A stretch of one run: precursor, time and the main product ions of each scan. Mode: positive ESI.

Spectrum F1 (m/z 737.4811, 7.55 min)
s (>50%): 184.0742, 211.0597, 223.1332, 263.1259, 423.2344, 577.3661, 737.4792. m (15-50%): 207.1006, 253.1077, 333.2027, 335.1452, 435.2324, 573.3384, 607.3447.

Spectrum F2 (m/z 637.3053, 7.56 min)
s (>50%): 337.0221, 393.0847, 525.1764, 581.2401. m (15-50%): 582.2433, 637.3079. w (<15%): 147.1208, 239.0489, 295.1087, 338.0268, 394.0889, 469.1168, 526.1821, 583.2453.

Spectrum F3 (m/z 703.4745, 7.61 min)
s (>50%): 335.2181, 575.3536, 615.3872. m (15-50%): 184.0756, 391.2422, 463.2717, 576.3604, 616.3876, 685.4638, 703.4688. w (<15%): 207.1000, 477.2867, 561.3797, 686.4655.

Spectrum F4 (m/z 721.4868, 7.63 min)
s (>50%): 447.2369, 591.3470. m (15-50%): 263.1252, 335.1464, 448.2378, 461.2543, 462.2595, 479.2590, 559.3581, 573.3374, 577.3665, 592.3593, 631.3818, 721.4850.

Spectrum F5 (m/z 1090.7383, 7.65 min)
s (>50%): 1090.7415. w (<15%): 388.2603, 413.2307, 501.3438, 502.3462, 666.6389, 667.6378, 744.4892, 745.5095, 930.6490, 933.5665, 1005.5718, 1059.6622, 1060.6670.

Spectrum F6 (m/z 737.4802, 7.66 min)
s (>50%): 184.0743, 447.2318, 487.2667. m (15-50%): 211.0560, 223.1307, 263.1225, 335.1468, 435.2349, 448.2419, 461.2491, 475.2650, 575.3499, 577.3704, 607.3483.

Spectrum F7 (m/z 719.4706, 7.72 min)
s (>50%): 589.3365. m (15-50%): 223.1313, 263.1261, 335.1509, 447.2325, 473.2508, 501.2459, 502.2466, 559.3563, 590.3383, 631.3820, 719.4651. w (<15%): 573.3383, 591.3340.

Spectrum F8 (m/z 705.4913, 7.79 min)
s (>50%): 323.1482, 335.2175, 391.2466, 463.2664, 575.3529, 705.4891. m (15-50%): 211.0586, 223.1305, 290.2195, 337.1631, 450.2582, 464.2709, 491.2982, 576.3549.

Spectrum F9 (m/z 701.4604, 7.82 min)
s (>50%): 575.3544. m (15-50%): 335.2171, 391.2448, 463.2680. w (<15%): 151.1123, 184.0759, 211.0586, 253.1060, 290.2210, 333.1996, 407.2366, 487.2719, 613.3718, 615.3888.

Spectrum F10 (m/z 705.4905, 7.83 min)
s (>50%): 575.3539. m (15-50%): 335.2180, 463.2628, 576.3566, 705.4882. w (<15%): 211.0573, 263.1272, 323.1436, 336.2239, 379.1685, 391.2452, 392.2470, 577.3587, 687.4826.

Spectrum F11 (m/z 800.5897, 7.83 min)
s (>50%): 236.1501, 474.3788. m (15-50%): 184.0751, 456.3655, 475.3841, 510.3395, 628.4796, 640.4766, 666.4934, 730.5645, 732.5781, 733.5842, 748.5718, 749.5810.

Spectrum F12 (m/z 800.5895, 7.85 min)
s (>50%): 236.1501, 474.3771. m (15-50%): 184.0748, 456.3670, 475.3801, 628.4741, 640.4776, 641.4794, 654.4921, 732.5760, 733.5814, 748.5721, 749.5786. w (<15%): 638.4954.

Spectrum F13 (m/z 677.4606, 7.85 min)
s (>50%): 223.1289, 463.2661, 589.3682. m (15-50%): 139.0387, 211.0577, 267.1215, 303.1560, 311.1420, 351.1770, 375.1755, 445.2558, 446.2629, 464.2693, 590.3693.

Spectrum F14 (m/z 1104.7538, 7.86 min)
s (>50%): 1104.7510. w (<15%): 231.1721, 300.1597, 404.1730, 498.2918, 512.3033, 680.6450, 682.6334, 683.6260, 758.5244, 759.5144, 895.5367, 1102.7151, 1102.7673.

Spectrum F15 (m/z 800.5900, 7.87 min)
s (>50%): 236.1500, 474.3780, 640.4789. m (15-50%): 184.0756, 456.3681, 475.3806, 638.5004, 641.4821, 654.4923, 732.5787, 733.5807, 748.5721, 749.5796. w (<15%): 666.4937.

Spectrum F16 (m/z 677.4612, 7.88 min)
s (>50%): 487.2666. m (15-50%): 207.0995, 223.1336, 263.1253, 303.1575, 335.1465, 423.2321, 435.2339, 463.2679, 488.2739, 557.3442, 575.3553, 589.3705. w (<15%): 335.2202.

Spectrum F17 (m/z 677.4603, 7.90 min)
s (>50%): 207.1013, 263.1235, 423.2293, 435.2319, 463.2631, 487.2652, 575.3524. m (15-50%): 223.1275, 335.1482, 391.2470, 447.2350, 547.3329, 557.3463, 589.3683.

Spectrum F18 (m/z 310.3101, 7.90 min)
s (>50%): 97.1069, 100.0833, 109.1059, 119.0891, 125.0999, 133.1073, 135.1197, 200.2038, 268.3009, 310.3076. m (15-50%): 137.1379, 161.1381, 163.1480, 269.3066.

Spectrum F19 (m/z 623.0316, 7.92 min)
s (>50%): 540.0061, 623.0322. m (15-50%): 393.9705, 455.9865, 475.9939, 477.9886, 558.0182. w (<15%): 269.9380, 289.9418, 331.9547, 351.9603, 413.9768, 415.9723, 541.0097.

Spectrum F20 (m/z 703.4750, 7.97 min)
s (>50%): 527.2968, 615.3853. m (15-50%): 209.1160, 247.1311, 303.1561, 335.2180, 351.1771, 391.2444, 463.2653, 486.2940, 503.2959, 528.3004, 597.3761, 616.3888.

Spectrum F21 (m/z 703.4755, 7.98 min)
s (>50%): 335.2181, 463.2651, 527.2967, 597.3763, 615.3862. m (15-50%): 211.0591, 223.1316, 247.1304, 303.1559, 391.2442, 445.2557, 475.2669, 598.3808, 616.3898.

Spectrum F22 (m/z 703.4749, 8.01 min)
s (>50%): 463.2643, 487.2658. m (15-50%): 207.1004, 263.1254, 335.2177, 391.2425, 446.2617, 475.2653, 488.2673, 557.3434, 575.3541, 597.3743, 615.3867, 616.3912.

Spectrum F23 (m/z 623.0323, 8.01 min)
s (>50%): 540.0055, 623.0316. m (15-50%): 393.9691, 413.9751, 455.9854, 475.9944, 477.9886, 558.0162. w (<15%): 289.9417, 331.9543, 351.9582, 415.9717, 457.9833, 541.0093.

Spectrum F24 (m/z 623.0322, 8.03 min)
s (>50%): 540.0060, 623.0325. m (15-50%): 393.9698, 455.9861, 475.9938, 477.9882, 558.0164. w (<15%): 289.9428, 331.9534, 351.9591, 413.9769, 415.9711, 457.9808, 541.0096.

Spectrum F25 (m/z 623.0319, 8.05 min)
s (>50%): 540.0059, 623.0329. m (15-50%): 393.9706, 455.9869, 475.9938, 477.9883, 558.0154. w (<15%): 289.9440, 331.9520, 351.9592, 413.9774, 415.9726, 457.9811, 541.0095.

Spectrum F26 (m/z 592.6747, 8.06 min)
s (>50%): 592.6729. w (<15%): 135.1182, 177.0562, 211.1453, 284.3302, 285.3292, 340.3944, 590.3770, 590.6577.

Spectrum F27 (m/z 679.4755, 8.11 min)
s (>50%): 207.1016, 263.1256, 335.1444, 423.2348, 447.2363, 549.3391, 577.3689, 619.4158, 679.4747. m (15-50%): 223.1333, 322.1381, 405.2256, 435.2341, 550.3420.

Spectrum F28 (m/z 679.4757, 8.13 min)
s (>50%): 447.2341. m (15-50%): 448.2365, 549.3391, 577.3730. w (<15%): 207.0997, 263.1263, 335.1467, 435.2347, 531.3266, 550.3478, 559.3585, 578.3740, 677.4268, 679.4741.

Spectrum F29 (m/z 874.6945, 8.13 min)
s (>50%): 377.3189. m (15-50%): 378.3224, 451.3185. w (<15%): 191.1099, 282.1447, 296.1952, 300.1546, 379.3232, 381.2477, 393.3146, 395.3296, 411.3249, 413.2394, 498.2915.

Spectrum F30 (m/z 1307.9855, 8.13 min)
s (>50%): 451.3160. m (15-50%): 452.3203, 469.3283. w (<15%): 453.3213, 470.3294, 492.3392, 879.6517, 880.6438.

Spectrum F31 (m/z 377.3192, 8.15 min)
s (>50%): 157.1039, 377.3182. m (15-50%): 159.1191. w (<15%): 107.0898, 149.1350, 158.1074, 171.1199, 183.1181, 185.1348, 197.1337, 211.1508, 223.1506, 251.1789, 252.1838.

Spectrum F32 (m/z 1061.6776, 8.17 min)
s (>50%): 1061.6771. m (15-50%): 901.5680, 973.5854, 974.5922. w (<15%): 587.3517, 603.3475, 627.3704, 629.3678, 643.3835, 741.4597, 755.4683, 813.4805, 814.4838, 975.5956.

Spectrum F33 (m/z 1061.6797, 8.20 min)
s (>50%): 1061.6799. m (15-50%): 629.3672, 755.4648, 773.4460, 901.5656, 933.5558, 934.5598, 973.5905. w (<15%): 604.3507, 627.3510, 741.4515, 774.4533, 787.4659, 974.5811.

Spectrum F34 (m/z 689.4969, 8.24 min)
s (>50%): 559.3593, 601.4070, 689.4962. m (15-50%): 211.0571, 223.1300, 319.2233, 321.2382, 377.2668, 449.2859, 560.3588, 560.4089, 602.4089, 671.4839, 672.4862.

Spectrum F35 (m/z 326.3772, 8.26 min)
s (>50%): 326.3770. m (15-50%): 284.3293. w (<15%): 95.0855, 138.1313, 155.0658, 163.1488, 174.1933, 200.0853, 231.2074, 256.2680, 282.3178, 285.2884, 285.3318, 324.3272.

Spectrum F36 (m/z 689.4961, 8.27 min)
s (>50%): 559.3594. m (15-50%): 319.2237, 375.2481, 560.3652, 561.3748, 689.4962. w (<15%): 207.0988, 223.1322, 263.1264, 335.1467, 447.2729, 449.2858, 601.4086, 671.4825.

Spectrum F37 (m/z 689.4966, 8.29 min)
s (>50%): 559.3599, 561.3761. m (15-50%): 560.3668, 562.3798. w (<15%): 184.0757, 207.1014, 263.1275, 319.2230, 321.2409, 375.2484, 447.2368, 599.3948, 601.4040, 689.4921.

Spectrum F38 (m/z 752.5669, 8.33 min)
s (>50%): 257.2267, 274.2534, 275.2358, 280.2643. m (15-50%): 95.0928, 123.1224, 145.1057, 184.0759, 245.2277, 292.2580, 524.4852, 554.4916, 555.4975, 575.5030.

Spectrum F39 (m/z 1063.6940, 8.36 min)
s (>50%): 1063.6967. m (15-50%): 743.4670, 773.4471, 903.5822, 933.5544. w (<15%): 589.3351, 627.3479, 741.4879, 755.4721, 757.4877, 769.4558, 904.5901, 917.6016, 934.5623.

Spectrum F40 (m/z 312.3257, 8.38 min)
s (>50%): 312.3244. w (<15%): 97.0715, 102.0968, 109.1097, 130.1321, 143.0897, 166.0685, 173.1416, 180.1799, 186.1841, 187.0767, 230.1357, 310.2445, 310.3012.

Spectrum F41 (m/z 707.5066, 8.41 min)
s (>50%): 211.0589, 223.1307, 311.1466, 435.2704, 504.3769, 707.5056. m (15-50%): 139.0391, 183.1014, 198.0498, 239.1245, 295.1498, 319.2236, 419.2800, 519.3624.

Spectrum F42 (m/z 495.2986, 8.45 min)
s (>50%): 495.2981. w (<15%): 95.0928, 121.1068, 204.1615, 211.2118, 215.1246, 240.2713, 242.2818, 260.1595, 284.3337, 363.2010, 419.2750, 492.5435, 493.5511.

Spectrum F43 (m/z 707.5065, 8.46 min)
s (>50%): 447.2340, 577.3705. m (15-50%): 448.2377, 559.3589, 578.3736. w (<15%): 207.1013, 263.1269, 319.2236, 335.1459, 337.2319, 435.2324, 449.2396, 560.3644, 707.5051.

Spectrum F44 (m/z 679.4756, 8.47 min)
s (>50%): 198.0514, 211.0587, 223.1323, 333.2002, 407.2750, 519.3637, 591.3854, 645.4651, 646.4685, 679.4753. m (15-50%): 335.2540, 351.3017, 520.3723, 533.3771.

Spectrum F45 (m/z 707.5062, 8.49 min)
s (>50%): 447.2343. m (15-50%): 448.2363, 559.3683, 577.3685. w (<15%): 124.0902, 184.0766, 207.1015, 223.1326, 247.1636, 263.1237, 335.1464, 435.2357, 578.3753, 707.5010.

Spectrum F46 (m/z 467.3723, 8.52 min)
s (>50%): 109.1074, 467.3737. m (15-50%): 95.0905, 423.3276, 424.3266, 464.5173. w (<15%): 111.0875, 135.1186, 165.0889, 167.0739, 173.1192, 237.1590, 268.3032, 465.5234.

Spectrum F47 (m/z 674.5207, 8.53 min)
s (>50%): 256.1318, 313.2736. m (15-50%): 95.0921, 109.1066, 184.0725, 211.1469, 239.1679, 241.1412, 324.2285, 369.2122, 369.2742, 519.3706, 671.4990, 672.4906.

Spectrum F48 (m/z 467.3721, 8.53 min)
s (>50%): 109.1052, 423.3234. m (15-50%): 95.0487, 95.0873, 121.0691, 182.1026, 185.0830, 201.1255, 225.1381, 270.3014, 424.2949, 424.3246, 464.5152, 467.3676.

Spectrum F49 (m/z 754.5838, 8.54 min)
s (>50%): 184.0750, 236.1505, 275.2390, 460.3611. m (15-50%): 109.1053, 164.0116, 257.2258, 274.2539, 313.2752, 575.5027, 576.5062, 720.5716, 736.5698, 737.5749.

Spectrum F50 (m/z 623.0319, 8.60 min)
s (>50%): 540.0054, 623.0308. m (15-50%): 393.9700, 455.9873, 475.9937, 477.9892, 558.0180. w (<15%): 289.9435, 331.9530, 351.9592, 413.9757, 415.9719, 541.0118, 620.7043.

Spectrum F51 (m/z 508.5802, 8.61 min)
s (>50%): 508.5797. w (<15%): 256.2980, 284.3311, 356.3888, 357.3889, 506.5689.

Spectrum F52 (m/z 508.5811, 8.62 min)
s (>50%): 508.5791. w (<15%): 256.2979, 257.2999, 284.3310, 356.3885, 506.5678.

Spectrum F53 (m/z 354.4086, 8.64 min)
s (>50%): 354.4085. m (15-50%): 312.3255. w (<15%): 313.3291, 314.3336.

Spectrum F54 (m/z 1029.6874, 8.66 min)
s (>50%): 498.2919, 941.5969, 942.6051, 1029.6869. m (15-50%): 300.1569, 335.2197, 413.2357, 512.3093, 629.3679, 669.3965, 683.4445, 739.4756, 757.4839, 781.4897.

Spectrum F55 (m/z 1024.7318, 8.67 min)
s (>50%): 300.1550, 413.2383, 498.2907. m (15-50%): 135.1204, 147.1201, 149.1356, 173.1331, 261.2206, 296.1962, 381.2478, 512.3065, 711.4091, 725.4182, 941.6017.

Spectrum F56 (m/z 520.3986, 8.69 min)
s (>50%): 250.1442. m (15-50%): 191.1074, 251.1473, 278.1380, 296.1485, 520.3958. w (<15%): 149.0983, 163.1155, 181.1237, 190.1248, 209.1142, 232.1344, 279.1419, 408.2753.

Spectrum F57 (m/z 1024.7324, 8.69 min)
s (>50%): 296.1966, 300.1567, 381.2489, 413.2370, 498.2904, 512.3096. m (15-50%): 183.1508, 282.1476, 499.2910, 509.3102, 513.3104, 711.4107, 725.4181, 741.4520.

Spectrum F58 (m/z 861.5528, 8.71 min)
s (>50%): 415.1740, 471.2369, 527.3000. m (15-50%): 416.1780, 472.2410, 528.3024, 563.2275. w (<15%): 163.1147, 219.1757, 564.2289, 581.2378, 619.2907, 675.3539, 731.4137.

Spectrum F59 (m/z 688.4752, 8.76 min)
s (>50%): 688.4755. m (15-50%): 308.1505, 516.3322, 628.4543. w (<15%): 234.1492, 244.1343, 251.0913, 262.1461, 280.1517, 290.1397, 517.3321, 576.3466, 629.4633, 686.4573.

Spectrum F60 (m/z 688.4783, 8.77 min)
s (>50%): 688.4766. m (15-50%): 308.1482, 628.4532. w (<15%): 234.1470, 244.1327, 251.0943, 262.1443, 290.1372, 404.1961, 516.3269, 517.3304, 576.3483, 629.4614, 686.4598.

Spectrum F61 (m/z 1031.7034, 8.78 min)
s (>50%): 300.1566, 413.2432, 512.3074, 943.6149, 944.6137, 1031.7052. m (15-50%): 296.1980, 327.2015, 381.2477, 414.2412, 498.2915, 509.3047, 513.3120, 725.4152.

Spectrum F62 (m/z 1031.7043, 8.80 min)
s (>50%): 943.6156, 944.6163, 1031.7035. m (15-50%): 296.1999, 300.1552, 381.2451, 413.2394, 498.2949, 512.3099, 629.3647, 945.6306. w (<15%): 265.1412, 725.4218, 755.4675.

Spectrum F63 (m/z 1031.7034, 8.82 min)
s (>50%): 943.6163, 944.6169, 1031.7083. m (15-50%): 296.1956, 300.1560, 413.2373, 498.2927, 512.3090, 629.3747, 643.3798, 699.4489, 783.5024, 871.5902. w (<15%): 945.6271.

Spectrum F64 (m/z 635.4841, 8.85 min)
s (>50%): 213.0734, 395.2740, 547.3941. m (15-50%): 396.2805, 409.2872, 506.3945, 535.3918, 548.4000, 617.4725, 635.4861. w (<15%): 184.0733, 198.0858, 495.3652, 618.4767.

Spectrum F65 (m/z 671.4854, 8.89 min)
s (>50%): 431.2749, 583.3973. m (15-50%): 209.1155, 247.1324, 335.2188, 418.2680, 531.3657, 542.3947, 543.4008, 584.4009, 653.4781, 671.4848. w (<15%): 337.2728, 487.3348.

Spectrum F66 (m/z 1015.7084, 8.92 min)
s (>50%): 413.2436, 498.2915, 1015.7083. m (15-50%): 296.1992, 300.1543, 381.2497, 397.2466, 629.3644, 725.4573, 741.4737, 885.5671, 909.6802, 927.6176, 928.6332.

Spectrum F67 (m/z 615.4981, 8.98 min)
s (>50%): 615.4923. m (15-50%): 147.1225, 199.1478, 201.1633, 215.1709. w (<15%): 119.0906, 173.1362, 175.1502, 189.1665, 219.2127, 243.1665, 261.2177, 337.2759, 503.3664.

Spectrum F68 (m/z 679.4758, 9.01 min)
s (>50%): 507.3634. m (15-50%): 508.3685. w (<15%): 109.1055, 115.0916, 155.1067, 195.1025, 229.1420, 251.1268, 335.1980, 383.2436, 384.2461, 465.3193, 505.3546, 509.3740.

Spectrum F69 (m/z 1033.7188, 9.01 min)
s (>50%): 1033.7178. m (15-50%): 413.2392, 512.3082, 589.3391, 873.6136, 903.5716. w (<15%): 296.1927, 300.1557, 405.2263, 559.3607, 769.4868, 770.4825, 813.5787, 904.5813.

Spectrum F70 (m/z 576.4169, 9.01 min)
s (>50%): 363.1712. m (15-50%): 251.0440, 307.1094, 364.1773, 419.2420. w (<15%): 147.1209, 203.1810, 270.3162, 295.3054, 308.1119, 326.3817, 420.2350, 475.2959, 574.5500.

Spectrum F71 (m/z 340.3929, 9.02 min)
s (>50%): 340.3923. w (<15%): 282.3154, 338.3401.

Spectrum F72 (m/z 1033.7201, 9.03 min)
s (>50%): 1033.7203. m (15-50%): 296.1966, 413.2406, 512.3115, 589.3397, 603.3539, 743.4710, 769.4824, 783.5034, 873.6033, 903.5843, 904.5972. w (<15%): 629.3698, 871.5958.

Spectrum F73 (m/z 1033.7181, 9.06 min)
s (>50%): 903.5825, 1033.7148. m (15-50%): 300.1515, 381.2522, 413.2371, 512.3075, 589.3301, 601.3362, 629.3732, 725.4560, 741.4587, 743.4775, 773.4511, 873.6182.

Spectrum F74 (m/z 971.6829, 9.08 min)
s (>50%): 883.5939, 971.6825. m (15-50%): 335.2166, 353.1533, 571.3555, 629.3729, 669.4005, 699.4762, 757.4879, 781.4956, 795.5029, 796.4892, 851.5601, 884.5953.

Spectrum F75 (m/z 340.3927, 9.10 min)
s (>50%): 340.3920. m (15-50%): 338.3405. w (<15%): 95.0947, 96.0875, 97.0920, 100.0807, 109.1072, 110.1122, 282.3170, 296.3326, 320.3286, 321.3358.

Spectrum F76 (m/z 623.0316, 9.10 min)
s (>50%): 540.0069, 623.0323. m (15-50%): 393.9701, 455.9868, 475.9929, 477.9898, 558.0170, 620.7067. w (<15%): 331.9528, 351.9574, 413.9784, 415.9707, 457.9854, 541.0090.

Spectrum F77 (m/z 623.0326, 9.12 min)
s (>50%): 540.0054, 623.0317. m (15-50%): 393.9703, 455.9857, 475.9921, 477.9903, 558.0180, 620.7056. w (<15%): 289.9425, 331.9517, 351.9593, 413.9765, 415.9720, 541.0104.

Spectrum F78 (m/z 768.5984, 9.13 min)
s (>50%): 236.1504, 474.3781, 750.5883. m (15-50%): 456.3663, 475.3791, 734.5924, 735.5965, 751.5948. w (<15%): 144.1052, 494.3468, 512.3571, 680.5106, 681.5129, 736.5995.

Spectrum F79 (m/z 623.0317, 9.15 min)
s (>50%): 540.0048, 623.0310. m (15-50%): 393.9697, 455.9859, 475.9923, 477.9888, 558.0164. w (<15%): 289.9445, 331.9536, 351.9593, 413.9757, 415.9714, 541.0090, 620.7036.

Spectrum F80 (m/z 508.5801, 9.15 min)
s (>50%): 508.5795. w (<15%): 95.0902, 107.0904, 121.1043, 133.1054, 149.1348, 159.1207, 195.1405, 256.2985, 284.3338, 338.3768, 356.3903, 357.3902, 506.5635.

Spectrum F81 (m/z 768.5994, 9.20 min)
s (>50%): 236.1500, 474.3788, 734.5933, 750.5892. m (15-50%): 456.3686, 475.3792, 512.3584, 680.5141, 735.5965, 751.5937. w (<15%): 144.1054, 494.3464, 496.3622, 732.5804.

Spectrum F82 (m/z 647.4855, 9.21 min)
s (>50%): 519.3653. m (15-50%): 263.1256, 520.3676. w (<15%): 190.1253, 207.1006, 286.1448, 304.1540, 313.2733, 350.1609, 378.2231, 521.3677, 559.3939, 560.4008, 647.4904.

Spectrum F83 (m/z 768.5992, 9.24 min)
s (>50%): 236.1497, 474.3791, 734.5943, 750.5890. m (15-50%): 456.3672, 475.3824, 512.3565, 680.5154, 735.5982, 751.5934. w (<15%): 144.1049, 494.3493, 528.3856, 736.5962.

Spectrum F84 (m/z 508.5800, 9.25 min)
s (>50%): 508.5801. m (15-50%): 356.3878. w (<15%): 256.3001, 284.3331, 285.3319, 338.3758, 357.3878, 506.5697.

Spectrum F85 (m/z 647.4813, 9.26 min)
s (>50%): 286.1446, 304.1538, 519.3640. m (15-50%): 190.1246, 211.0612, 229.0726, 245.1145, 322.1641, 350.1566, 378.2244, 520.3662, 535.3226, 559.3957, 587.4216.

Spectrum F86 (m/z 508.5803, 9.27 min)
s (>50%): 508.5800. w (<15%): 256.2999, 257.3047, 284.3311, 285.3338, 338.3789, 356.3881, 357.3912, 506.5583.

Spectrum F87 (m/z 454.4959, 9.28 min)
s (>50%): 300.3248, 452.5167. m (15-50%): 301.3280. w (<15%): 256.2966, 282.3126, 283.3186, 284.3382.

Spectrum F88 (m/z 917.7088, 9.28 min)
s (>50%): 757.5970, 758.6002, 917.7082. m (15-50%): 207.0990, 646.5057, 755.6198, 771.6101, 772.6120, 883.7054, 884.7108. w (<15%): 520.2452, 573.3759, 759.6076, 899.7035.

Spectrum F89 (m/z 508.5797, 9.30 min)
s (>50%): 508.5804. w (<15%): 256.2990, 257.3065, 284.3308, 285.3354, 338.3751, 356.3868, 357.3894, 506.5666.

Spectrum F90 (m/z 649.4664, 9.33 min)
s (>50%): 213.0760, 649.4634. m (15-50%): 589.4449, 647.4528. w (<15%): 167.0706, 214.0808, 423.1983, 425.2129, 477.3192, 519.3620, 535.3214, 536.3153, 537.3430, 590.4387.

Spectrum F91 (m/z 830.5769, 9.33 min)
s (>50%): 830.5769. m (15-50%): 334.1637, 770.5561. w (<15%): 260.1665, 263.2020, 288.1598, 306.1708, 313.2749, 335.1739, 352.1759, 575.4750, 718.4492, 771.5646, 828.5629.

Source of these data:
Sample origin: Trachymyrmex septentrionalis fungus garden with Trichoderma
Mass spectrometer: impact
Preparation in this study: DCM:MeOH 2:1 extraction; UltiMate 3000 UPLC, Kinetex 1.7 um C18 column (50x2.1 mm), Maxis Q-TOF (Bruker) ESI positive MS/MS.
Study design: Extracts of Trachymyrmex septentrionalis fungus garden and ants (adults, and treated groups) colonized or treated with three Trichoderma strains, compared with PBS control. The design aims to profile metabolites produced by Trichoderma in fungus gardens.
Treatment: Trichoderma sp. JKS1921
Extract: dichloromethane-methanol 2:1
Material: fungus garden
Dataset: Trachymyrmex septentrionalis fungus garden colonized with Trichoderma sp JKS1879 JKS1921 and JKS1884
